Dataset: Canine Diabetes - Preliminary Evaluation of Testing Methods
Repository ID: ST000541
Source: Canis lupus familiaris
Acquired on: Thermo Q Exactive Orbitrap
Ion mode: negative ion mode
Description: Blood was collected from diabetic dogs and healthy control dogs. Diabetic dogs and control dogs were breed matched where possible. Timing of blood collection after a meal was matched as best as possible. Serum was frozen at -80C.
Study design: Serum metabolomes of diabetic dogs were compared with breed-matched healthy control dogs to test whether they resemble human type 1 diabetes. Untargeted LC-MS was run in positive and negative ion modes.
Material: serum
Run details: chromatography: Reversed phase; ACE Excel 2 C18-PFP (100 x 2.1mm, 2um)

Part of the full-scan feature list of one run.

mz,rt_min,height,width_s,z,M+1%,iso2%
232.998,2.32,3.9e5,4,1,8,-
89.011,2.32,1.8e5,3,-,-,-
276.988,2.32,1.7e5,4,-,-,-
160.999,2.32,1.9e5,4,1,5,42
320.977,2.32,8.1e4,4,-,-,-
255.822,2.34,8.7e4,6,-,-,-
257.819,2.35,7.0e4,9,-,-,-
89.024,2.35,4.0e5,70,-,-,-
92.007,2.36,1.9e5,3,-,-,-
102.056,2.36,1.6e5,4,-,-,-
197.808,2.36,8.0e4,6,-,-,-
145.062,2.36,3.6e5,4,1,6,-
92.007,2.38,1.9e5,2,-,-,-
88.899,2.38,8.2e4,2,-,-,-
89.075,2.38,1.2e5,1,-,-,-
198.936,2.40,1.5e5,15,-,-,-
88.899,2.41,7.4e4,2,-,-,-
92.007,2.42,1.7e5,1,-,-,-
89.009,2.43,2.4e5,3,-,-,-
219.013,2.43,7.7e4,4,-,-,-
241.021,2.44,2.3e5,4,1,8,-
152.029,2.45,1.4e5,4,-,-,-
97.004,2.47,8.3e4,6,-,-,-
148.955,2.47,2.2e5,9,-,-,-
274.002,2.47,7.5e4,7,-,-,-
183.033,2.47,2.8e5,6,-,-,-
174.077,2.47,2.7e5,4,-,-,-
260.045,2.47,2.7e5,6,-,-,-
276.017,2.47,2.4e5,7,-,-,-
100.988,2.47,1.7e5,8,-,-,-
198.075,2.47,1.2e5,5,-,-,-
210.972,2.47,1.0e5,4,-,-,-
129.019,2.47,9.0e4,7,-,-,-
208.917,2.47,8.2e4,276,-,-,-
265.989,2.47,6.9e4,5,-,-,-
130.087,2.48,4.1e5,5,1,7,-
132.995,2.48,2.3e5,5,-,-,-
249.007,2.48,8.0e4,5,-,-,-
328.032,2.48,7.0e4,5,-,-,-
284.025,2.48,6.9e4,7,-,-,-
144.030,2.49,2.1e5,4,1,5,-
89.075,2.49,8.9e4,2,-,-,-
173.020,2.49,8.8e4,3,-,-,-
92.007,2.49,2.0e5,9,-,-,-
129.056,2.50,1.2e5,8,-,-,-
235.018,2.52,7.2e4,9,-,-,-
89.010,2.52,2.2e5,5,-,-,-
173.009,2.52,9.3e4,12,-,-,-
290.971,2.52,7.5e4,9,-,-,-
235.008,2.53,2.8e5,14,1,10,-
117.019,2.54,4.2e5,5,1,7,-
164.058,2.54,8.2e4,4,-,-,-
234.016,2.55,6.0e5,14,-,-,-
344.990,2.56,2.6e5,14,1,12,-
301.000,2.56,1.9e5,14,-,-,-
230.997,2.57,3.3e5,10,-,-,-
89.075,2.61,1.2e5,3,-,-,-
88.899,2.62,1.2e5,2,-,-,-
188.002,2.63,4.5e5,5,-,-,-
100.988,2.63,1.5e5,7,-,-,-
92.007,2.66,2.0e5,7,-,-,-
89.010,2.67,2.5e5,8,-,-,-
197.808,2.67,8.6e4,13,-,-,-
255.822,2.69,8.1e4,15,-,-,-
257.819,2.70,7.5e4,27,-,-,-
92.007,2.70,1.9e5,7,-,-,-
195.811,2.71,7.5e4,12,-,-,-
144.923,2.73,7.3e4,52,-,-,-
88.900,2.74,8.2e4,7,-,-,-
89.076,2.74,7.3e4,1,-,-,-
150.963,2.78,9.6e4,272,-,-,-
88.965,2.81,2.5e5,11,-,-,-
196.921,2.82,9.1e4,46,-,-,-
167.046,2.83,1.7e5,5,-,-,-
89.010,2.85,2.6e5,25,-,-,-
89.075,2.85,8.1e4,5,-,-,-
137.036,2.86,5.6e5,4,1,6,-
292.070,2.86,1.1e5,4,-,-,-
256.094,2.86,5.5e5,4,1,12,-
392.095,2.86,1.1e5,4,1,17,-
375.068,2.86,9.6e4,4,-,-,-
298.917,2.86,2.8e5,36,-,-,-
88.900,2.86,8.5e4,1,-,-,-
100.988,2.88,1.5e5,16,-,-,-
160.044,2.89,1.1e5,4,-,-,-
88.966,2.89,2.3e5,6,-,-,-
146.939,2.89,2.0e5,48,-,-,-
178.978,2.89,7.0e4,151,-,-,-
232.903,2.91,2.7e5,303,-,-,-
188.913,2.91,2.4e5,258,-,-,-
92.007,2.93,2.0e5,21,-,-,-
322.898,2.95,1.8e5,258,-,-,-
100.988,2.96,1.5e5,2,-,-,-
161.045,2.97,4.8e5,6,1,9,-
89.075,2.97,7.7e4,2,-,-,-
292.140,2.98,1.3e5,5,1,16,-
100.988,3.01,1.3e5,8,-,-,-
88.965,3.02,2.4e5,13,-,-,-
235.022,3.02,9.1e4,4,-,-,-
121.030,3.03,1.3e5,8,-,-,-
89.075,3.04,8.7e4,1,-,-,-
88.899,3.04,7.6e4,3,-,-,-
89.075,3.08,6.9e4,1,-,-,-
115.040,3.09,1.2e5,18,-,-,-
88.899,3.12,8.7e4,1,-,-,-
89.075,3.12,8.5e4,2,-,-,-
172.061,3.13,1.1e5,4,1,7,-
176.962,3.17,6.8e4,51,-,-,-
89.075,3.18,9.8e4,6,-,-,-
88.899,3.22,8.7e4,2,-,-,-
88.900,3.22,9.8e4,2,-,-,-
92.007,3.26,2.0e5,7,-,-,-
89.075,3.30,9.8e4,2,-,-,-
100.988,3.30,1.6e5,12,-,-,-
128.980,3.32,1.0e5,241,-,-,-
92.007,3.33,1.9e5,11,-,-,-
288.950,3.34,7.9e4,6,-,-,-
131.999,3.34,8.1e4,5,-,-,-
147.066,3.35,1.6e5,4,-,-,-
89.075,3.35,9.8e4,2,-,-,-
292.044,3.35,9.3e4,5,-,-,-
88.899,3.35,8.5e4,3,-,-,-
198.077,3.35,8.1e4,4,1,12,-
383.122,3.35,5.9e5,4,1,20,-
97.004,3.35,7.5e4,7,-,-,-
88.901,3.35,7.0e4,1,-,-,-
242.067,3.36,3.4e5,4,1,11,-
132.995,3.36,3.2e5,5,-,-,-
310.024,3.36,2.7e5,6,1,14,-
186.087,3.36,2.6e5,4,-,-,-
316.041,3.36,1.1e5,6,-,-,-
238.025,3.36,1.7e5,5,1,12,30
224.056,3.36,9.5e4,4,-,-,-
389.143,3.36,7.5e4,4,1,11,-
210.972,3.36,2.0e5,6,-,-,-
354.014,3.36,1.2e5,5,1,20,-
162.982,3.36,9.9e4,21,-,-,-
325.997,3.36,9.1e4,6,-,-,-
266.945,3.36,8.6e4,8,-,-,-
100.988,3.37,2.4e5,13,-,-,-
118.987,3.37,8.5e4,264,-,-,-
196.061,3.37,6.9e4,4,-,-,-
84.990,3.38,1.9e5,326,-,-,-
121.030,3.38,1.7e5,24,-,-,-
117.019,3.39,7.8e4,3,-,-,-
144.067,3.44,9.5e4,5,-,-,-
89.075,3.46,7.5e4,2,-,-,-
88.899,3.47,6.9e4,2,-,-,-
92.007,3.53,2.0e5,4,-,-,-
197.808,3.53,6.9e4,16,-,-,-
179.038,3.54,3.6e5,8,-,-,-
88.965,3.55,2.4e5,12,-,-,-
88.899,3.58,6.8e4,2,-,-,-
263.023,3.60,1.7e5,15,-,-,-
92.007,3.61,2.1e5,8,-,-,-
129.019,3.64,1.4e5,11,-,-,-
89.075,3.66,9.1e4,2,-,-,-
145.051,3.66,2.0e5,5,1,11,-
204.980,3.68,1.5e5,141,-,-,-
92.007,3.68,2.0e5,3,-,-,-
89.075,3.69,7.8e4,2,-,-,-
164.836,3.73,6.8e4,24,-,-,-
162.059,3.73,1.7e5,5,1,6,-
92.007,3.74,1.9e5,3,-,-,-
88.965,3.75,2.2e5,7,-,-,-
202.120,3.77,7.1e4,5,-,-,-
142.051,3.79,1.0e5,6,-,-,-
219.077,3.80,7.9e4,5,1,11,-
88.899,3.85,9.9e4,2,-,-,-
89.077,3.86,7.6e4,2,-,-,-
240.928,3.87,1.4e5,173,-,-,-
88.965,3.88,2.3e5,2,-,-,-
100.988,3.88,1.6e5,14,-,-,-
89.077,3.95,7.1e4,3,-,-,-
89.075,3.96,1.1e5,3,-,-,-
88.899,3.96,1.0e5,2,-,-,-
88.965,4.01,2.5e5,5,-,-,-
89.024,4.02,2.4e5,84,-,-,-
89.075,4.05,1.2e5,2,-,-,-
88.899,4.05,9.9e4,3,-,-,-
222.947,4.05,9.5e4,233,-,-,-
256.974,4.05,9.6e4,15,-,-,-
190.982,4.06,1.6e5,16,-,-,-
100.988,4.08,1.4e5,10,-,-,-
187.978,4.11,5.2e5,17,-,-,-
92.007,4.11,2.0e5,21,-,-,-
300.963,4.11,1.6e5,16,-,-,-
260.023,4.12,1.5e5,10,1,13,-
88.899,4.15,1.1e5,2,-,-,-
89.075,4.15,1.5e5,2,-,-,-
88.901,4.15,9.0e4,2,-,-,-
92.007,4.19,2.0e5,22,-,-,-
188.093,4.19,1.1e5,6,-,-,-
146.961,4.20,2.9e5,348,-,-,-
88.966,4.22,2.2e5,4,-,-,-
88.899,4.24,8.3e4,2,-,-,-
89.075,4.24,1.3e5,4,-,-,-
88.901,4.25,9.0e4,1,-,-,-
100.988,4.27,1.4e5,13,-,-,-
88.965,4.29,2.3e5,5,-,-,-
88.899,4.29,9.8e4,3,-,-,-
142.051,4.31,7.7e4,6,-,-,-
89.010,4.32,2.5e5,37,-,-,-
128.035,4.35,1.1e5,7,-,-,-
216.930,4.37,1.5e5,261,-,-,-
100.988,4.43,1.4e5,8,-,-,-
202.941,4.45,2.4e5,261,-,-,-
89.075,4.46,1.3e5,1,-,-,-
88.899,4.47,1.3e5,2,-,-,-
89.077,4.47,9.7e4,2,-,-,-
240.910,4.48,9.8e4,196,1,9,-
262.936,4.49,5.0e5,266,-,-,-
312.942,4.49,3.3e5,260,-,-,-
92.007,4.52,2.0e5,3,-,-,-
92.007,4.54,2.1e5,11,-,-,-
88.965,4.57,2.4e5,4,-,-,-
218.946,4.59,5.2e5,314,-,-,-
284.917,4.60,7.3e4,228,-,-,-
178.958,4.65,9.2e4,283,-,-,-
162.839,4.66,3.0e5,14,-,-,-
164.836,4.66,1.1e5,9,-,-,-
89.075,4.66,8.8e4,2,-,-,-
88.899,4.66,8.8e4,2,-,-,-
160.842,4.67,2.8e5,14,-,-,-
88.965,4.67,2.2e5,3,-,-,-
131.035,4.68,3.8e5,6,-,-,-
382.099,4.68,2.1e5,7,1,16,-
100.988,4.68,1.6e5,17,-,-,-
257.819,4.69,7.6e4,15,-,-,-
255.822,4.70,7.0e4,21,-,-,-
88.899,4.74,1.1e5,2,-,-,-
92.007,4.75,2.0e5,5,-,-,-
89.075,4.75,1.4e5,2,-,-,-
89.010,4.76,2.5e5,23,-,-,-
88.901,4.76,7.8e4,1,-,-,-
88.965,4.77,2.3e5,6,-,-,-
92.007,4.81,1.7e5,1,-,-,-
92.007,4.84,2.0e5,3,-,-,-
88.899,4.84,9.7e4,1,-,-,-
88.966,4.86,2.2e5,2,-,-,-
88.899,4.89,7.9e4,1,-,-,-
88.965,4.90,2.5e5,6,-,-,-
117.056,4.91,1.5e5,7,-,-,-
88.900,4.91,8.9e4,2,-,-,-
92.007,4.92,1.9e5,2,-,-,-
202.969,4.93,6.8e4,234,-,-,-
89.075,5.02,1.1e5,1,-,-,-
88.901,5.02,7.2e4,2,-,-,-
92.007,5.03,2.1e5,4,-,-,-
100.988,5.03,1.5e5,16,-,-,-
186.965,5.07,2.1e5,267,-,-,-
203.056,5.09,7.7e4,6,-,-,-
92.007,5.10,1.9e5,2,-,-,-
88.966,5.12,2.6e5,9,-,-,-
268.953,5.12,6.9e4,214,-,-,-
100.988,5.15,1.4e5,5,-,-,-
418.903,5.15,2.1e5,233,-,-,-
89.075,5.16,7.8e4,3,-,-,-
307.929,5.16,9.8e4,247,-,-,-
172.940,5.16,2.6e5,298,-,-,-
92.007,5.18,2.0e5,6,-,-,-
88.900,5.21,7.3e4,2,-,-,-
88.966,5.23,2.5e5,2,-,-,-
334.921,5.25,1.2e5,202,-,-,-
92.007,5.27,1.9e5,6,-,-,-
89.011,5.28,1.7e5,2,-,-,-
88.965,5.28,2.4e5,3,-,-,-
89.075,5.28,9.2e4,3,-,-,-
88.899,5.31,8.5e4,3,-,-,-
235.082,5.34,5.8e5,7,1,10,1
100.988,5.37,1.5e5,38,-,-,-
92.007,5.38,2.0e5,2,-,-,-
89.075,5.41,1.0e5,2,-,-,-
88.965,5.42,2.4e5,7,-,-,-
88.899,5.42,1.1e5,2,-,-,-
89.009,5.43,2.6e5,9,-,-,-
153.023,5.46,2.1e5,14,-,-,-
92.007,5.52,2.1e5,17,-,-,-
134.994,5.53,2.7e5,284,-,-,-
88.965,5.56,2.2e5,5,-,-,-
220.065,5.57,3.4e5,8,-,-,-
89.075,5.58,1.4e5,2,-,-,-
88.899,5.58,1.2e5,2,-,-,-
89.077,5.60,1.0e5,1,-,-,-
88.901,5.60,7.8e4,2,-,-,-
356.085,5.65,1.6e5,5,1,17,-
402.090,5.65,7.6e4,5,1,13,-
302.066,5.65,4.0e5,6,1,13,31
266.089,5.66,7.4e4,6,-,-,-
134.047,5.66,2.4e5,6,-,-,-
89.075,5.70,1.1e5,2,-,-,-
88.899,5.71,9.5e4,3,-,-,-
117.056,5.75,4.1e5,6,1,6,-
89.011,5.78,1.8e5,7,-,-,-
88.965,5.80,1.9e5,20,-,-,-
89.075,5.80,8.5e4,2,-,-,-
92.007,5.81,2.0e5,9,-,-,-
75.008,5.83,1.5e5,30,-,-,-
220.065,5.84,5.8e5,5,1,11,-
92.007,5.84,1.9e5,4,-,-,-
100.988,5.85,1.2e5,5,-,-,-
245.114,5.86,8.8e4,5,1,11,-
89.011,5.88,1.4e5,4,-,-,-
100.988,5.88,1.0e5,2,-,-,-
264.055,5.90,1.3e5,7,1,13,-
84.009,5.93,2.5e5,11,-,-,-
185.043,5.95,1.9e5,5,1,9,-
229.033,5.95,7.4e4,5,-,-,-
247.013,5.95,7.3e4,4,-,-,-
92.007,5.97,1.9e5,1,-,-,-
92.025,5.98,1.4e5,10,-,-,-
92.025,6.01,1.4e5,2,-,-,-
92.007,6.02,2.1e5,3,-,-,-
198.936,6.02,1.7e5,221,-,-,-
189.999,6.02,7.0e4,44,-,-,-
92.007,6.03,1.8e5,1,-,-,-
92.025,6.05,1.6e5,3,-,-,-
89.075,6.06,8.4e4,2,-,-,-
88.899,6.07,8.7e4,3,-,-,-
75.008,6.08,1.7e5,16,-,-,-
92.007,6.08,2.0e5,4,-,-,-
246.073,6.08,1.9e5,3,1,9,-
131.035,6.09,1.7e5,4,-,-,-
336.066,6.09,1.2e5,3,-,-,-
282.050,6.09,7.8e4,2,-,-,-
269.090,6.10,1.5e5,2,1,13,-
397.031,6.10,1.7e5,2,1,15,-
115.999,6.10,8.5e4,53,-,-,-
303.050,6.10,6.0e5,2,1,10,33
208.065,6.10,4.3e5,5,1,10,5
103.003,6.10,3.9e5,62,-,-,-
313.079,6.10,2.5e5,2,1,14,-
135.031,6.10,2.2e5,3,1,7,-
379.051,6.10,2.2e5,2,1,17,-
535.154,6.10,2.2e5,2,1,34,4
112.004,6.10,1.8e5,64,-,-,-
92.025,6.10,1.8e5,4,1,4,-
148.025,6.10,1.6e5,51,-,-,-
146.010,6.10,1.3e5,47,-,-,-
403.048,6.10,9.7e4,2,1,10,-
201.015,6.10,8.8e4,38,-,-,-
372.116,6.10,8.5e4,2,1,27,-
127.999,6.10,7.2e4,36,-,-,-
325.032,6.11,1.3e5,2,-,-,-
211.981,6.11,7.1e4,30,-,-,-
92.025,6.13,1.6e5,1,-,-,-
99.020,6.15,1.1e5,16,-,-,-
92.025,6.16,2.0e5,5,-,-,-
92.007,6.17,2.0e5,7,-,-,-
181.037,6.19,1.8e5,3,1,5,-
79.957,6.20,6.9e4,1,-,-,-
159.066,6.21,2.9e5,3,1,7,-
88.899,6.22,7.2e4,3,-,-,-
79.957,6.22,1.0e5,1,-,-,-
372.080,6.23,3.4e5,2,1,19,-
338.019,6.23,8.6e4,4,-,-,-
115.015,6.23,8.3e4,95,-,-,-
238.079,6.23,7.5e4,3,-,-,-
328.090,6.23,3.2e5,2,1,14,-
114.020,6.23,2.8e5,84,1,6,-
97.004,6.23,2.4e5,4,-,-,-
132.995,6.23,1.8e5,4,-,-,-
350.072,6.23,1.6e5,2,1,14,-
310.002,6.23,1.5e5,4,-,-,-
171.041,6.23,1.4e5,59,-,-,-
89.075,6.23,7.6e4,5,-,-,-
130.015,6.24,6.2e5,61,1,5,-
294.030,6.24,5.7e5,4,-,-,-
170.092,6.24,3.5e5,3,-,-,-
316.067,6.24,1.6e5,3,1,15,97
215.032,6.24,1.5e5,4,-,-,-
142.015,6.24,1.2e5,46,-,-,-
187.036,6.24,1.2e5,44,-,-,-
144.030,6.24,1.1e5,56,-,-,-
139.015,6.24,1.1e5,68,-,-,-
362.017,6.24,1.1e5,4,-,-,-
117.019,6.24,1.1e5,6,-,-,-
226.072,6.24,1.0e5,3,1,20,-
502.089,6.24,7.7e4,2,-,-,-
160.025,6.24,7.5e4,29,-,-,-
148.955,6.24,1.8e5,5,-,-,-
180.067,6.24,1.7e5,3,1,6,-
169.025,6.24,1.2e5,58,-,-,-
210.972,6.24,1.0e5,4,-,-,-
155.010,6.24,8.9e4,40,-,-,-
92.007,6.24,2.3e5,6,-,-,-
138.031,6.25,2.1e5,23,-,-,-
247.028,6.25,1.9e5,4,1,16,-
300.047,6.25,1.6e5,4,-,-,-
100.988,6.25,8.3e4,17,-,-,-
149.009,6.25,7.4e4,35,-,-,-
204.981,6.25,9.8e4,7,-,-,-
295.033,6.25,7.7e4,4,-,-,-
118.015,6.26,2.1e5,83,-,-,-
158.009,6.26,1.1e5,35,-,-,-
303.974,6.26,7.2e4,4,-,-,-
75.008,6.26,1.9e5,83,-,-,-
278.952,6.26,8.9e4,5,-,-,-
139.039,6.26,7.8e4,6,-,-,-
92.025,6.26,2.2e5,3,-,-,-
